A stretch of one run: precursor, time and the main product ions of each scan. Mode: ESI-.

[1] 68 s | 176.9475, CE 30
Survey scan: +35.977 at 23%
156.9413 999; 158.9374 101; 176.9476 192

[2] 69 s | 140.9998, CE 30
74.3521 999; 80.7254 845; 92.3856 820
110.4883 885

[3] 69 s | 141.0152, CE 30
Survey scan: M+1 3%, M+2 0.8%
89.5582 999; 109.9124 971

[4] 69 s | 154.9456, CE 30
154.9456 999

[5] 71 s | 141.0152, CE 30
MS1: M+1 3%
141.0191 999

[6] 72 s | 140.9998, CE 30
126.0517 999

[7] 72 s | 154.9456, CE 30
76.9688 6; 154.9456 999

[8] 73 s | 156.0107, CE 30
79.9795 23; 92.0488 503; 134.1201 11
156.0107 999

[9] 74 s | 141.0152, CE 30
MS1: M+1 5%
80.3785 838; 86.7949 801; 95.2398 711
98.9539 999

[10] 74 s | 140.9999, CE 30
123.5785 999

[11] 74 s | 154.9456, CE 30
76.9687 7; 154.9456 999

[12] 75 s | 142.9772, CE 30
78.5748 534; 115.3342 467; 127.3426 504
142.9772 999

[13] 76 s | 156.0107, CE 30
78.9716 14; 79.9791 25; 92.0489 464
118.0984 11; 156.0108 999

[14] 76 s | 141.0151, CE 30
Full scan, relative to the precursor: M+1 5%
74.9891 480; 89.6978 575; 109.5841 507
141.0189 999

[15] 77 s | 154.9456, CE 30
154.9456 999

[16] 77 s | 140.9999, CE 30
85.2444 999; 89.9547 913

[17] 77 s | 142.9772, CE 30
142.9776 581; 143.0233 999; 143.0347 330
143.1060 358

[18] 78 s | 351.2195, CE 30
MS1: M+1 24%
96.9583 117; 201.2400 14; 291.1205 11
351.2192 999

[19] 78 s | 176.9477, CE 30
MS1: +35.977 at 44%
94.9790 90; 156.9414 999; 158.9366 103
176.9474 204

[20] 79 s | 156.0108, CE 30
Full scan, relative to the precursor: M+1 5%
78.9719 17; 92.0489 454; 156.0108 999

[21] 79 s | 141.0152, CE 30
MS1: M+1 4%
74.3705 715; 90.9411 643; 95.4508 672
141.0186 999

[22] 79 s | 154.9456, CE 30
72.9913 7; 154.9456 999

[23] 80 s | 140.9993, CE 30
141.0186 999

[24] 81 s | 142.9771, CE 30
90.8711 718; 125.9419 774; 142.9771 999

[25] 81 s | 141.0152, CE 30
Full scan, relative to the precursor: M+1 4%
70.5838 916; 107.2727 801; 127.8653 999
141.0183 834

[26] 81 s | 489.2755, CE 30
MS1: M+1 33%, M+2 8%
283.1090 999; 489.2776 27

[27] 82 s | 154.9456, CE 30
154.9456 999

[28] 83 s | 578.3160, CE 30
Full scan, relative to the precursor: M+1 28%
107.9404 110; 279.2314 731; 280.2358 999
281.2397 228; 282.2414 164

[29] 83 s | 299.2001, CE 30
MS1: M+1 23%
299.0953 6; 299.2001 999; 299.2453 5
299.2626 14; 299.2819 8

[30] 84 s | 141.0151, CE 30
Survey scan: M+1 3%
72.5351 860; 73.1712 999; 85.3586 861

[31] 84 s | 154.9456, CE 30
72.0306 9; 140.8355 10; 147.0840 9
154.9456 999

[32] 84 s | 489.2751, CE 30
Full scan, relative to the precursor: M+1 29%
283.1090 999; 489.2753 24

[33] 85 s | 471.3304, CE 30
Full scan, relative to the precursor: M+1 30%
71.0122 105; 72.9913 52; 75.0070 313
85.0278 210; 87.0069 69; 97.1248 14
113.0226 169; 157.0126 15; 193.0332 21
201.9669 14; 471.3304 999

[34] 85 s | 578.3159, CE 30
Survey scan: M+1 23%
279.2309 634; 280.2350 789; 304.2036 999
391.9763 530

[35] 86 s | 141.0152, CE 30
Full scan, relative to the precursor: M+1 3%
82.8486 622; 125.3977 602; 141.0187 999

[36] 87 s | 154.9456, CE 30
154.9456 999; 154.9838 7

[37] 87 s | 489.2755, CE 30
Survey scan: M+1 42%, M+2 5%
283.1090 999; 489.2725 41

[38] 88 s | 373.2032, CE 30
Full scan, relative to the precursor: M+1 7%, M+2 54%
277.1808 21; 277.2159 999; 331.2641 25

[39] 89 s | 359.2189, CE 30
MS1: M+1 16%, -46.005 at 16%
176.9280 23; 194.9381 54; 201.2502 22
276.9410 40; 277.2159 999; 294.8969 40
359.2184 161

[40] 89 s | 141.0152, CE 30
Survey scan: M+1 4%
85.7792 665; 113.4883 712; 141.0190 999

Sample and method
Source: Homo sapiens
Instrument: Thermo Q Exactive Plus Orbitrap
Study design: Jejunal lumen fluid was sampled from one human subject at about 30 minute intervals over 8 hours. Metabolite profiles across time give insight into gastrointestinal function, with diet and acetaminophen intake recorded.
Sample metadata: material: jejunum lumen supernatant; method: CSH, negative mode; time: time point 13; factor: Time point 13
Title: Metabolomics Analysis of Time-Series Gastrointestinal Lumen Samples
